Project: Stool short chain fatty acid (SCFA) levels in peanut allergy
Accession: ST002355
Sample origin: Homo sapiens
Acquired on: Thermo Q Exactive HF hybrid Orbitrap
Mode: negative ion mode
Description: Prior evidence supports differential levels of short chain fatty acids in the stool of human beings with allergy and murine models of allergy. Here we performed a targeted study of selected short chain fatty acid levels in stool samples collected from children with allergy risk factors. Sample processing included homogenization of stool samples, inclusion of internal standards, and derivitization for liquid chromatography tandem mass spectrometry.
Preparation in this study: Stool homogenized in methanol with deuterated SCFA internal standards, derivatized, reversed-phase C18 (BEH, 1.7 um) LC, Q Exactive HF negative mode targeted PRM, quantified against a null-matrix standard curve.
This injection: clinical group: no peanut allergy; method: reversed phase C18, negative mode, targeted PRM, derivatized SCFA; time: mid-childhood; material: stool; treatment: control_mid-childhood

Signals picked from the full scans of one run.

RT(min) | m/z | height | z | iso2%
10.54 | 439.093 | 1.6e4 | - | -
10.54 | 267.106 | 1.5e4 | - | -
10.54 | 383.131 | 1.4e4 | - | -
10.54 | 399.137 | 8.6e3 | - | -
10.54 | 459.883 | 7.8e3 | - | -
10.54 | 382.861 | 7.5e3 | - | -
10.54 | 309.856 | 7.3e3 | - | -
10.54 | 453.065 | 7.1e3 | - | -
10.55 | 397.151 | 2.2e4 | - | -
10.55 | 343.185 | 8.3e3 | - | -
10.55 | 208.072 | 8.1e3 | - | -
10.55 | 373.103 | 1.5e4 | - | -
10.55 | 496.320 | 1.3e4 | - | -
10.55 | 407.187 | 6.7e3 | - | -
10.55 | 426.847 | 5.9e3 | - | -
10.55 | 215.164 | 1.4e4 | - | -
10.55 | 200.997 | 5.7e3 | - | -
10.56 | 493.160 | 7.4e3 | - | -
10.56 | 254.905 | 7.2e3 | - | -
10.56 | 362.172 | 6.9e3 | - | -
10.56 | 343.185 | 6.5e3 | - | -
10.57 | 337.201 | 7.0e3 | - | -
10.57 | 292.870 | 8.2e3 | - | -
10.57 | 297.116 | 7.5e3 | - | -
10.57 | 216.853 | 7.2e3 | - | -
10.57 | 318.951 | 6.0e3 | - | -
10.57 | 265.910 | 5.9e3 | - | -
10.57 | 314.923 | 5.9e3 | - | -
10.58 | 465.101 | 7.5e3 | - | -
10.58 | 256.846 | 7.0e3 | - | -
10.58 | 372.175 | 9.9e3 | - | -
10.58 | 413.058 | 9.6e3 | - | -
10.58 | 425.125 | 6.5e3 | - | -
10.58 | 365.888 | 6.3e3 | - | -
10.59 | 174.996 | 1.3e4 | - | -
10.59 | 368.078 | 1.1e4 | - | -
10.59 | 394.891 | 7.1e3 | - | -
10.59 | 419.075 | 2.0e4 | - | -
10.59 | 299.159 | 1.9e4 | - | -
10.59 | 290.197 | 1.5e4 | - | -
10.59 | 284.100 | 6.7e3 | - | -
10.59 | 243.955 | 6.3e3 | - | -
10.59 | 343.056 | 5.9e3 | - | -
10.60 | 351.123 | 2.1e4 | - | -
10.60 | 341.059 | 1.6e4 | - | -
10.60 | 253.954 | 7.9e3 | - | -
10.60 | 369.905 | 7.2e3 | - | -
10.60 | 430.927 | 7.1e3 | - | -
10.60 | 456.145 | 6.5e3 | - | -
10.60 | 250.119 | 2.2e4 | - | -
10.60 | 270.088 | 1.9e4 | - | -
10.60 | 305.118 | 1.0e4 | - | -
10.60 | 178.814 | 6.4e3 | - | -
10.60 | 197.807 | 6.0e3 | - | -
10.60 | 339.908 | 5.9e3 | - | -
10.60 | 456.281 | 5.8e3 | - | -
10.61 | 187.941 | 6.8e3 | - | -
10.61 | 296.186 | 6.4e3 | - | -
10.61 | 379.119 | 1.2e4 | - | -
10.61 | 223.901 | 7.8e3 | - | -
10.61 | 295.116 | 7.8e3 | - | -
10.61 | 215.092 | 7.1e3 | - | -
10.61 | 272.898 | 6.9e3 | - | -
10.61 | 487.063 | 5.8e3 | - | -
10.61 | 315.057 | 1.7e4 | - | -
10.61 | 312.135 | 1.5e4 | - | -
10.61 | 382.861 | 7.4e3 | - | -
10.61 | 201.076 | 6.3e3 | - | -
10.62 | 297.047 | 1.6e4 | - | -
10.62 | 329.233 | 1.0e4 | - | -
10.62 | 182.987 | 7.4e3 | - | -
10.62 | 187.872 | 6.4e3 | - | -
10.63 | 351.217 | 1.3e4 | - | -
10.63 | 168.835 | 5.7e3 | - | -
10.63 | 315.150 | 7.7e3 | - | -
10.64 | 287.222 | 7.6e3 | - | -
10.64 | 209.920 | 5.9e3 | - | -
10.65 | 339.181 | 2.1e4 | - | -
10.65 | 320.080 | 1.8e4 | - | -
10.65 | 310.156 | 9.8e3 | - | -
10.65 | 342.872 | 7.4e3 | - | -
10.65 | 371.102 | 2.0e4 | - | -
10.65 | 283.155 | 1.1e4 | - | -
10.65 | 439.090 | 8.2e3 | - | -
10.65 | 331.154 | 7.7e3 | - | -
10.65 | 321.152 | 6.2e3 | - | -
10.66 | 443.102 | 1.9e4 | - | -
10.66 | 409.132 | 1.2e4 | - | -
10.66 | 371.124 | 7.0e3 | - | -
10.66 | 274.885 | 7.0e3 | - | -
10.66 | 236.857 | 5.9e3 | - | -
10.66 | 322.077 | 5.8e3 | - | -
10.66 | 261.188 | 1.6e4 | - | -
10.66 | 257.175 | 6.3e3 | - | -
10.66 | 345.147 | 6.8e3 | - | -
10.67 | 225.149 | 1.3e4 | - | -
10.67 | 452.132 | 7.0e3 | - | -
10.67 | 445.144 | 6.2e3 | - | -
10.67 | 404.843 | 6.0e3 | - | -
10.68 | 407.150 | 7.1e3 | - | -
